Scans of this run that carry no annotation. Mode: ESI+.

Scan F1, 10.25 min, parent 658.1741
132.083=43 | 152.109=45 | 184.890=39 | 201.129=37 | 202.134=42 | 219.143=45 | 226.946=36 | 228.146=64 | 229.135=46 | 246.146=100 | 265.136=39 | 274.142=48 | 275.145=40 | 331.076=40 | 336.926=38 | 486.276=68 | 538.381=50 | 576.889=38

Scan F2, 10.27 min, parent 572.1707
95.088=34 | 117.096=31 | 188.101=39 | 202.126=62 | 220.129=41 | 237.227=38 | 248.128=81 | 287.258=39 | 288.120=56 | 348.141=65 | 356.262=32 | 400.246=47 | 401.239=68 | 460.267=66 | 461.273=34 | 569.129=49 | 569.314=100 | 570.314=71

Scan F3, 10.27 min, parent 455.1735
102.100=35 | 123.117=28 | 210.212=30 | 217.021=33 | 286.254=32 | 331.271=30 | 332.072=29 | 390.304=33 | 410.416=30 | 410.993=28 | 413.267=40 | 416.092=29 | 421.239=43 | 452.484=82 | 452.823=30 | 453.212=28 | 453.254=31 | 453.484=100

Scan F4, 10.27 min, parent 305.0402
105.075=51 | 142.978=54 | 169.017=38 | 275.059=46 | 303.105=100

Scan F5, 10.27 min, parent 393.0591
123.024=54 | 149.023=56 | 150.023=57 | 157.102=73 | 171.080=46 | 184.888=85 | 189.046=47 | 226.950=58 | 231.182=53 | 268.188=46 | 313.179=63 | 333.275=42 | 351.194=64 | 363.260=47 | 390.265=84 | 391.199=100 | 391.268=54

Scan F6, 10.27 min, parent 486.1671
242.281=39 | 282.954=47 | 288.156=42 | 306.942=44 | 319.128=38 | 321.182=43 | 351.194=54 | 361.779=39 | 374.225=100 | 375.240=60 | 401.494=50 | 415.256=42 | 419.766=40 | 444.271=40 | 473.322=41 | 483.360=67 | 484.502=50 | 484.539=42

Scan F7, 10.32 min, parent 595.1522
123.046=48 | 171.068=39 | 226.947=43 | 315.169=42 | 362.915=50 | 388.855=40 | 456.341=40 | 459.855=40 | 476.289=42 | 484.940=43 | 487.353=41 | 492.566=44 | 514.237=41 | 525.277=70 | 525.463=47 | 545.815=43 | 571.843=47 | 593.477=100

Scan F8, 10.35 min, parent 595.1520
177.111=61 | 184.889=48 | 210.116=52 | 226.952=96 | 297.854=47 | 309.328=47 | 362.934=77 | 415.256=48 | 420.178=46 | 463.910=52 | 465.158=48 | 525.283=100 | 527.257=64 | 531.375=49 | 553.420=48 | 591.459=60 | 593.241=49 | 593.478=67

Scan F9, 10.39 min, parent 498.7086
121.066=10 | 190.049=12 | 200.869=10 | 226.952=100 | 227.956=13 | 228.963=10 | 242.297=14 | 283.168=10 | 285.289=9 | 362.922=28 | 375.199=11 | 411.165=16 | 456.311=10 | 458.269=10 | 463.285=14 | 495.336=11 | 495.569=20 | 496.082=10

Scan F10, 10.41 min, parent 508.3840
135.115=48 | 144.075=49 | 155.143=59 | 256.224=54 | 256.268=100 | 256.295=56 | 270.315=48 | 284.346=56 | 306.894=98 | 417.242=60 | 467.353=70 | 468.363=69 | 469.349=50 | 471.100=69 | 491.444=69 | 502.658=63 | 506.294=50 | 506.442=77

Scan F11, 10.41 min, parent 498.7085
135.076=10 | 152.151=8 | 158.965=15 | 184.897=7 | 226.952=100 | 227.961=15 | 240.266=8 | 272.287=8 | 294.938=11 | 341.366=8 | 355.054=8 | 362.923=25 | 438.231=7 | 455.125=10 | 456.341=7 | 484.401=9 | 495.573=17 | 496.567=12

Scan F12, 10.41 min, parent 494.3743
186.021=32 | 226.952=49 | 257.263=31 | 301.209=40 | 320.327=30 | 336.815=32 | 353.264=28 | 362.923=49 | 385.284=33 | 401.224=29 | 417.360=30 | 453.482=30 | 455.321=43 | 455.350=33 | 491.117=38 | 492.260=32 | 492.542=100 | 492.800=48

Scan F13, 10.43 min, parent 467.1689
116.052=34 | 123.954=39 | 158.965=100 | 189.011=42 | 231.204=36 | 265.965=67 | 303.140=34 | 330.737=37 | 351.027=49 | 357.286=30 | 386.228=36 | 425.343=90 | 427.282=79 | 428.291=50 | 452.842=31 | 463.778=30 | 465.241=54 | 465.374=44

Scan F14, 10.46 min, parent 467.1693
103.056=56 | 127.035=58 | 172.122=49 | 188.096=45 | 198.005=54 | 254.133=46 | 265.183=54 | 265.962=52 | 270.321=85 | 303.137=57 | 376.257=61 | 424.451=54 | 425.166=66 | 425.339=47 | 426.333=45 | 427.281=100 | 464.282=81 | 465.385=49

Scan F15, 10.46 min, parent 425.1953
202.098=69 | 254.301=64 | 271.192=55 | 287.968=69 | 298.230=81 | 308.339=66 | 339.146=80 | 341.003=84 | 357.181=59 | 385.236=100 | 386.979=62 | 393.272=72 | 422.238=61 | 422.397=48 | 423.183=61 | 423.277=56 | 423.351=58 | 423.408=62

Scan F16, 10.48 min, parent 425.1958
109.104=62 | 189.077=65 | 190.904=61 | 226.969=66 | 267.264=62 | 273.030=59 | 288.918=59 | 313.247=65 | 324.189=66 | 343.189=65 | 357.180=63 | 385.184=59 | 386.979=58 | 387.155=59 | 396.756=70 | 405.413=63 | 422.236=80 | 423.225=100

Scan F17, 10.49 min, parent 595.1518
184.890=38 | 226.952=48 | 227.209=42 | 243.125=40 | 252.875=62 | 309.241=65 | 362.719=44 | 362.930=45 | 388.855=45 | 515.937=38 | 525.285=57 | 527.542=38 | 553.446=51 | 591.347=43 | 592.429=42 | 593.342=72 | 593.438=62 | 593.515=100

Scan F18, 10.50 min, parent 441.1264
218.925=32 | 226.955=50 | 259.067=32 | 260.896=44 | 262.915=36 | 286.885=32 | 303.906=32 | 311.927=38 | 351.307=42 | 371.159=46 | 391.345=35 | 399.245=32 | 402.249=32 | 406.138=39 | 424.428=32 | 438.237=100 | 439.241=68 | 439.502=57

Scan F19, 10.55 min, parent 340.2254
133.979=59 | 135.002=56 | 149.130=58 | 151.022=100 | 151.110=73 | 256.269=55 | 298.357=59 | 338.104=74 | 338.329=53

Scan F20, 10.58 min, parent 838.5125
226.953=100 | 257.076=11 | 302.995=10 | 362.924=12 | 367.076=10 | 389.340=10 | 417.345=13 | 418.333=11 | 421.077=10 | 430.908=23 | 441.297=10 | 487.329=10 | 566.888=25 | 634.876=13 | 635.877=10 | 702.868=28 | 770.516=12 | 771.491=14

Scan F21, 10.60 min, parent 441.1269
183.105=28 | 238.112=27 | 238.905=23 | 291.315=24 | 307.962=24 | 315.157=45 | 329.176=24 | 351.200=27 | 371.164=38 | 379.868=22 | 389.218=23 | 389.713=28 | 399.263=23 | 421.216=23 | 438.242=62 | 438.500=100 | 439.237=43 | 439.289=41

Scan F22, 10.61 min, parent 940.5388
184.881=4 | 217.104=4 | 226.950=13 | 227.957=5 | 265.957=4 | 362.930=5 | 430.915=10 | 432.355=4 | 498.908=4 | 521.588=4 | 522.177=5 | 522.596=100 | 523.600=36 | 524.602=9 | 631.515=3 | 634.868=4 | 650.510=3 | 873.119=3

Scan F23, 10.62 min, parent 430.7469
49.914=6 | 158.967=19 | 161.133=7 | 199.158=7 | 226.953=100 | 227.957=6 | 228.963=6 | 254.149=7 | 291.206=6 | 295.970=7 | 311.289=10 | 324.793=6 | 362.928=6 | 375.189=7 | 415.251=9 | 416.269=6 | 428.300=9 | 428.749=6

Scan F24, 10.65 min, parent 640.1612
95.086=42 | 136.114=35 | 171.093=39 | 226.966=44 | 255.229=36 | 283.262=100 | 309.287=47 | 311.297=35 | 312.300=38 | 315.184=37 | 471.002=36 | 491.820=42 | 496.283=42 | 514.293=45 | 569.311=44 | 573.907=36 | 637.328=37 | 637.387=44

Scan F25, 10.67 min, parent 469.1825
113.099=50 | 116.993=37 | 129.987=42 | 172.115=67 | 197.977=53 | 203.086=43 | 221.966=38 | 264.920=36 | 265.967=48 | 295.117=34 | 333.954=41 | 348.864=37 | 381.054=49 | 466.327=49 | 466.413=37 | 466.533=100 | 467.261=48 | 467.534=88

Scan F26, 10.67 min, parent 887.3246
158.961=5 | 226.951=9 | 259.086=3 | 315.158=4 | 334.172=3 | 421.154=3 | 423.362=3 | 432.183=3 | 441.295=100 | 442.298=35 | 469.274=3 | 469.299=7 | 469.362=33 | 470.363=20 | 471.377=5 | 472.371=3 | 578.804=3 | 586.784=4

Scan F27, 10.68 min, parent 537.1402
107.070=10 | 122.097=15 | 129.990=12 | 226.950=12 | 264.965=10 | 265.962=12 | 266.292=9 | 377.783=9 | 406.832=9 | 441.500=9 | 469.363=100 | 470.367=48 | 472.808=10 | 489.386=12 | 523.527=10 | 534.323=15 | 535.269=13 | 535.323=17

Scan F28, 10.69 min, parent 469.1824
111.114=41 | 149.038=33 | 175.017=33 | 197.978=39 | 200.953=41 | 221.145=39 | 226.955=34 | 265.958=53 | 266.045=34 | 275.165=38 | 338.952=40 | 366.405=33 | 427.293=36 | 434.772=50 | 466.340=46 | 466.535=100 | 467.252=53 | 467.530=74

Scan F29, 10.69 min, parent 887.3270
226.951=6 | 265.962=3 | 404.259=3 | 436.941=3 | 439.516=3 | 441.296=100 | 442.300=39 | 443.302=6 | 457.366=4 | 469.185=3 | 469.294=4 | 469.363=53 | 470.293=4 | 470.362=14 | 471.372=3 | 520.921=4 | 560.285=3 | 815.528=3

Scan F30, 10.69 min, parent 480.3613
123.014=6 | 228.949=4 | 254.278=6 | 283.329=4 | 348.704=5 | 372.156=4 | 388.840=5 | 395.196=4 | 439.295=5 | 439.654=5 | 441.295=100 | 442.299=26 | 443.229=5 | 459.284=5 | 465.060=5 | 473.804=4 | 477.424=4 | 478.572=5

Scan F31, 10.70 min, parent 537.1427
121.099=7 | 223.207=7 | 255.148=6 | 322.159=7 | 328.326=6 | 336.929=8 | 401.929=7 | 453.163=6 | 456.121=6 | 468.978=6 | 469.364=100 | 470.368=46 | 471.368=9 | 471.930=7 | 479.526=7 | 494.533=6 | 534.463=9 | 535.321=13

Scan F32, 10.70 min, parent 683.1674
194.093=48 | 200.953=65 | 207.214=48 | 216.930=52 | 226.951=48 | 362.893=56 | 383.354=74 | 400.838=49 | 441.312=64 | 479.775=57 | 486.415=49 | 518.947=62 | 597.316=57 | 612.986=51 | 613.344=73 | 663.470=100 | 679.469=48 | 681.414=48

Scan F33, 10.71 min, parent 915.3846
226.952=27 | 265.960=11 | 326.900=11 | 415.166=13 | 430.929=11 | 441.294=26 | 467.346=16 | 469.362=100 | 470.362=33 | 471.239=11 | 494.560=24 | 495.566=29 | 522.589=20 | 523.598=9 | 527.293=14 | 676.191=9 | 805.482=12 | 913.589=16

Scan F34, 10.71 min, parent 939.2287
158.964=4 | 217.107=4 | 226.955=8 | 294.940=4 | 362.930=5 | 430.910=10 | 441.299=6 | 442.285=4 | 471.230=5 | 522.595=100 | 523.600=41 | 524.603=6 | 525.598=4 | 527.300=6 | 528.308=4 | 588.831=5 | 702.872=6 | 927.808=5

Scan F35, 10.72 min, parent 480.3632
107.963=5 | 173.048=5 | 232.128=6 | 254.288=8 | 258.280=5 | 284.303=7 | 298.986=8 | 349.720=8 | 371.160=6 | 379.173=6 | 441.298=100 | 442.305=24 | 442.371=5 | 446.398=6 | 477.399=5 | 477.788=7 | 478.804=6 | 480.364=7

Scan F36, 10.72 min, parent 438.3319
110.102=56 | 122.093=57 | 130.160=83 | 199.088=65 | 227.948=60 | 253.876=60 | 265.971=73 | 271.317=76 | 307.983=59 | 315.154=100 | 356.948=65 | 387.390=59 | 396.868=83 | 403.452=62 | 406.215=57 | 413.338=57 | 420.399=71 | 435.258=73

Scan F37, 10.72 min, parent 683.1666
90.982=68 | 223.139=59 | 226.952=100 | 243.942=59 | 266.994=69 | 307.152=64 | 308.137=64 | 320.870=75 | 337.353=59 | 395.252=61 | 442.873=61 | 605.291=60 | 613.340=70 | 622.494=58 | 633.476=60 | 649.915=58 | 679.471=80 | 680.388=94

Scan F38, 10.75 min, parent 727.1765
137.115=57 | 200.954=71 | 221.063=61 | 226.953=60 | 233.179=57 | 287.148=77 | 301.090=64 | 312.269=57 | 318.877=69 | 320.861=69 | 347.258=60 | 507.134=65 | 535.328=61 | 592.829=97 | 657.362=87 | 685.436=100 | 686.423=76 | 725.508=60

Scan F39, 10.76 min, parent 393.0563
113.920=47 | 123.947=43 | 129.988=69 | 149.026=57 | 158.962=60 | 167.023=43 | 223.100=52 | 295.905=44 | 307.250=100 | 323.116=45 | 373.310=47 | 374.241=47 | 390.220=48 | 390.259=49 | 391.172=50 | 391.200=43 | 391.318=51 | 393.056=44

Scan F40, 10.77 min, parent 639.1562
184.895=63 | 216.925=47 | 226.949=100 | 283.263=66 | 284.267=55 | 291.188=52 | 317.982=46 | 326.081=57 | 334.862=46 | 430.908=63 | 437.867=47 | 441.305=50 | 503.108=58 | 518.926=53 | 569.316=55 | 629.875=57 | 635.408=47 | 637.508=50

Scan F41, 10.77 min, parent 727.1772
158.963=100 | 170.964=48 | 226.951=87 | 250.221=43 | 310.272=51 | 311.191=44 | 325.069=40 | 370.286=48 | 400.986=51 | 453.190=42 | 459.900=43 | 510.276=53 | 601.308=41 | 657.367=67 | 685.435=51 | 686.431=76 | 723.423=50 | 725.552=43

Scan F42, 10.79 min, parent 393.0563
158.962=100 | 166.089=58 | 166.882=61 | 201.999=52 | 209.101=61 | 220.111=48 | 226.948=49 | 253.198=64 | 255.048=48 | 265.060=54 | 328.216=62 | 330.995=44 | 346.791=56 | 378.322=44 | 390.264=46 | 391.206=48 | 391.281=55 | 391.375=52

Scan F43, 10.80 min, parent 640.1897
140.109=41 | 151.032=41 | 189.023=52 | 226.953=100 | 243.182=47 | 257.236=44 | 268.300=38 | 283.268=73 | 296.957=41 | 309.237=37 | 311.305=43 | 361.982=39 | 447.901=41 | 504.914=45 | 505.956=49 | 546.762=38 | 573.410=61 | 637.951=45

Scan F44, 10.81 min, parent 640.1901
158.963=96 | 224.222=57 | 226.953=55 | 227.960=75 | 243.939=70 | 261.132=66 | 283.265=100 | 439.496=58 | 457.326=57 | 469.919=75 | 480.082=59 | 572.308=57 | 576.381=69 | 601.591=55 | 636.457=65 | 636.902=66 | 637.999=59 | 638.677=96

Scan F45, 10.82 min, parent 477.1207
174.116=59 | 187.107=55 | 250.772=49 | 270.986=47 | 337.150=53 | 343.106=44 | 359.928=44 | 391.164=50 | 419.209=51 | 440.958=47 | 441.756=47 | 444.803=58 | 459.279=70 | 461.288=46 | 474.304=96 | 474.338=54 | 475.107=100 | 475.295=86

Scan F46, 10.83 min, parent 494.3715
175.118=15 | 200.125=16 | 226.951=100 | 227.032=14 | 242.280=16 | 270.332=19 | 356.916=16 | 359.883=14 | 430.909=20 | 455.317=19 | 463.272=19 | 472.342=16 | 473.810=17 | 491.251=16 | 491.796=16 | 492.305=26 | 492.355=19 | 492.550=28

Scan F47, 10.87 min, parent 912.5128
226.953=46 | 250.990=10 | 362.930=15 | 375.051=10 | 419.084=10 | 438.492=11 | 480.556=15 | 494.565=100 | 495.574=27 | 496.571=10 | 522.597=15 | 540.888=12 | 553.906=11 | 629.382=16 | 829.557=10 | 846.540=10 | 909.656=10 | 910.650=18

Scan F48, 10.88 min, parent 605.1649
108.082=22 | 135.088=21 | 161.060=33 | 179.072=58 | 189.058=20 | 197.078=32 | 207.065=56 | 225.075=61 | 226.951=38 | 309.240=35 | 321.131=22 | 362.932=24 | 401.945=25 | 433.256=100 | 493.275=22 | 545.382=52 | 603.406=38 | 603.464=56

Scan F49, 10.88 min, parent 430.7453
149.024=7 | 158.021=7 | 158.963=22 | 189.092=7 | 193.044=8 | 226.951=100 | 293.166=7 | 294.199=7 | 307.195=7 | 312.312=7 | 362.933=7 | 384.315=7 | 411.355=8 | 412.445=7 | 417.257=8 | 428.371=14 | 429.165=7 | 429.211=7

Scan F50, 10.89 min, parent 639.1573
159.975=57 | 226.949=56 | 243.179=65 | 265.962=83 | 272.197=54 | 283.259=95 | 353.094=56 | 353.232=62 | 430.920=66 | 437.118=55 | 539.338=61 | 561.274=59 | 569.312=99 | 601.426=60 | 619.065=54 | 635.453=61 | 637.439=100 | 637.516=71

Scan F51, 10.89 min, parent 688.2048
135.009=34 | 158.965=35 | 187.072=32 | 226.950=47 | 251.089=94 | 269.103=33 | 271.083=55 | 320.867=33 | 420.890=51 | 483.306=33 | 520.387=45 | 621.523=35 | 628.454=49 | 684.433=85 | 684.562=34 | 685.439=100 | 685.617=44 | 686.450=65

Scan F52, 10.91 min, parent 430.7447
105.069=7 | 122.100=10 | 141.126=6 | 149.023=14 | 158.963=16 | 184.889=6 | 189.091=14 | 226.951=100 | 227.041=8 | 292.934=7 | 293.997=8 | 311.297=15 | 312.294=11 | 345.154=7 | 384.931=7 | 391.290=7 | 415.311=7 | 428.332=8

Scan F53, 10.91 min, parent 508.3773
166.091=46 | 226.952=38 | 256.262=100 | 270.313=44 | 284.294=88 | 306.889=32 | 364.849=35 | 441.296=99 | 442.301=63 | 443.316=33 | 450.499=34 | 464.894=33 | 465.344=37 | 466.504=40 | 471.103=35 | 505.354=42 | 506.306=39 | 506.523=76

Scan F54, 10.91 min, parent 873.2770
225.144=8 | 226.948=31 | 254.209=8 | 265.957=16 | 268.978=8 | 309.228=9 | 315.154=15 | 362.923=11 | 364.891=9 | 430.917=12 | 438.503=37 | 441.295=98 | 442.292=17 | 455.313=100 | 456.314=19 | 457.264=17 | 600.868=9 | 605.394=13

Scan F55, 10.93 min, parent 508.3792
242.283=32 | 256.260=91 | 256.298=29 | 257.269=52 | 284.291=100 | 284.323=30 | 285.296=63 | 351.197=30 | 357.139=39 | 368.822=34 | 374.901=30 | 440.172=37 | 441.298=74 | 442.295=48 | 443.305=29 | 453.229=33 | 506.352=40 | 506.531=87

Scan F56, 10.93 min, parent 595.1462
111.081=47 | 184.892=74 | 199.105=45 | 226.952=100 | 253.189=58 | 264.131=51 | 294.937=56 | 305.214=51 | 340.357=47 | 352.290=45 | 442.301=57 | 456.837=87 | 525.283=98 | 529.333=60 | 538.589=55 | 592.464=55 | 593.163=91 | 593.427=52

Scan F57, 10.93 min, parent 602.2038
158.971=15 | 161.061=31 | 179.071=26 | 207.066=24 | 225.078=100 | 226.951=41 | 309.243=30 | 319.226=40 | 320.228=22 | 321.132=16 | 378.182=20 | 430.912=16 | 433.258=24 | 441.297=20 | 490.304=25 | 545.379=23 | 599.310=17 | 600.428=25

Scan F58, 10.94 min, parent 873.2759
158.965=11 | 226.953=27 | 270.978=10 | 430.910=9 | 438.500=28 | 439.507=8 | 441.299=68 | 441.385=8 | 442.299=44 | 443.301=9 | 455.314=100 | 456.314=23 | 457.319=10 | 458.368=10 | 534.248=11 | 566.892=8 | 702.871=8 | 812.525=8

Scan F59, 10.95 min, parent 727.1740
158.973=35 | 184.890=41 | 203.120=42 | 226.952=68 | 227.955=47 | 252.868=35 | 311.262=58 | 320.861=52 | 438.196=39 | 499.307=64 | 535.291=100 | 536.294=59 | 537.293=43 | 571.268=36 | 629.435=34 | 665.409=68 | 685.431=69 | 725.463=42

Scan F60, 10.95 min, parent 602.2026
161.060=29 | 179.070=24 | 207.066=41 | 225.076=100 | 226.075=22 | 226.952=35 | 280.228=33 | 281.138=29 | 309.237=50 | 319.226=47 | 320.227=21 | 411.273=48 | 433.253=38 | 488.292=22 | 490.314=28 | 599.320=31 | 599.506=30 | 600.423=78

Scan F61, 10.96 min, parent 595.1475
155.065=22 | 232.129=29 | 259.056=23 | 301.212=23 | 303.142=26 | 320.875=45 | 399.237=24 | 494.572=31 | 525.285=100 | 526.289=45 | 530.530=26 | 538.591=30 | 553.376=30 | 563.367=26 | 591.406=28 | 592.379=26 | 592.472=23 | 593.374=37

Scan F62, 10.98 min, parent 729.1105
158.964=12 | 203.112=17 | 226.953=16 | 279.234=12 | 391.212=16 | 427.183=12 | 438.204=41 | 499.315=32 | 500.321=19 | 535.288=70 | 536.295=25 | 537.288=41 | 571.268=23 | 572.281=17 | 665.415=16 | 685.434=17 | 686.437=15 | 727.460=100

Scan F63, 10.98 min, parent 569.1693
158.965=28 | 226.953=100 | 265.970=12 | 285.250=13 | 294.938=27 | 295.967=12 | 309.242=19 | 311.167=13 | 333.273=13 | 362.924=49 | 430.917=37 | 503.235=12 | 528.436=12 | 530.528=32 | 566.620=20 | 567.285=12 | 567.530=12 | 567.617=16

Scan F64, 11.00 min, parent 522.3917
184.892=16 | 270.315=49 | 320.864=22 | 349.249=11 | 382.327=12 | 441.302=19 | 451.366=13 | 455.312=100 | 456.318=36 | 457.320=16 | 460.472=11 | 464.517=12 | 503.302=12 | 518.340=12 | 519.362=30 | 519.559=16 | 520.332=18 | 520.576=20

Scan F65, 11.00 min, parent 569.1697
158.964=52 | 165.016=19 | 189.091=14 | 226.953=100 | 231.111=16 | 282.320=22 | 294.935=16 | 362.926=77 | 430.912=26 | 510.555=18 | 530.519=17 | 544.331=16 | 561.632=15 | 565.596=14 | 566.478=18 | 566.626=21 | 567.324=16 | 567.627=19

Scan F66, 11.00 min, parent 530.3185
151.135=37 | 158.965=27 | 226.951=100 | 256.971=37 | 260.871=29 | 276.151=33 | 312.322=31 | 342.372=36 | 348.141=30 | 362.929=45 | 396.401=30 | 430.928=32 | 455.310=49 | 467.016=30 | 477.408=30 | 527.281=35 | 527.418=28 | 528.533=35

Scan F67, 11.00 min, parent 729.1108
158.965=8 | 203.114=8 | 226.953=7 | 234.131=8 | 393.219=7 | 394.227=9 | 404.234=14 | 499.315=16 | 500.316=12 | 531.340=36 | 532.341=20 | 535.286=22 | 536.280=9 | 568.322=8 | 569.318=9 | 725.443=32 | 726.449=26 | 727.451=100

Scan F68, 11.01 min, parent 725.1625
233.125=19 | 252.879=13 | 294.944=11 | 320.869=11 | 331.226=11 | 391.263=12 | 393.224=20 | 394.227=30 | 404.241=18 | 405.245=13 | 499.311=16 | 531.340=100 | 532.344=56 | 535.292=17 | 567.311=15 | 661.461=13 | 685.428=17 | 722.525=15

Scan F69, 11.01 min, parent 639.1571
139.079=57 | 153.091=60 | 158.967=60 | 184.884=78 | 226.952=87 | 255.238=66 | 267.082=63 | 283.262=100 | 292.192=60 | 312.266=62 | 430.910=63 | 432.918=57 | 569.312=76 | 569.388=66 | 635.524=65 | 636.463=77 | 636.983=83 | 637.491=81

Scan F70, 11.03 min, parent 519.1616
226.954=31 | 241.274=34 | 244.960=33 | 270.313=51 | 271.326=33 | 277.101=32 | 279.238=31 | 379.938=35 | 407.241=53 | 441.286=47 | 455.315=74 | 516.376=39 | 516.505=75 | 517.223=41 | 517.323=40 | 517.376=100 | 517.510=64 | 517.547=40

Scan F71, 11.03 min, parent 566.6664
150.135=13 | 158.964=49 | 184.890=13 | 226.952=100 | 251.198=11 | 265.971=11 | 277.098=13 | 294.939=36 | 301.166=12 | 355.352=10 | 362.925=91 | 363.925=13 | 365.333=10 | 430.913=34 | 431.047=10 | 433.402=11 | 465.512=10 | 564.619=20

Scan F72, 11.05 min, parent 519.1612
181.051=18 | 226.953=19 | 246.121=15 | 269.025=17 | 270.314=45 | 282.959=16 | 337.285=17 | 408.243=24 | 441.293=72 | 454.226=17 | 455.316=27 | 492.193=16 | 516.416=33 | 516.509=62 | 517.232=21 | 517.368=100 | 517.469=27 | 517.511=27

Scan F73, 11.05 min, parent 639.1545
97.100=42 | 122.100=45 | 123.116=43 | 226.951=100 | 229.954=47 | 283.183=42 | 283.331=55 | 311.153=44 | 362.927=56 | 373.200=51 | 430.911=44 | 569.305=64 | 617.393=51 | 635.424=50 | 636.662=52 | 637.392=44 | 637.447=45 | 637.623=55

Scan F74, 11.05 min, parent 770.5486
158.964=47 | 177.168=15 | 226.952=100 | 291.238=12 | 304.154=12 | 320.865=14 | 331.198=13 | 337.138=13 | 362.931=19 | 430.910=27 | 442.298=13 | 498.908=32 | 523.230=12 | 700.470=17 | 701.395=13 | 702.487=12 | 755.605=13 | 766.528=18

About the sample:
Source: Cyanobacteria
Mass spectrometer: maXis
Preparation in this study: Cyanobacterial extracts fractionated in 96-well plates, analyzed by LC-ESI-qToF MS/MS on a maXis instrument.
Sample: method: LC-ESI-qToF MS/MS, maXis
Data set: Cyanobacteria
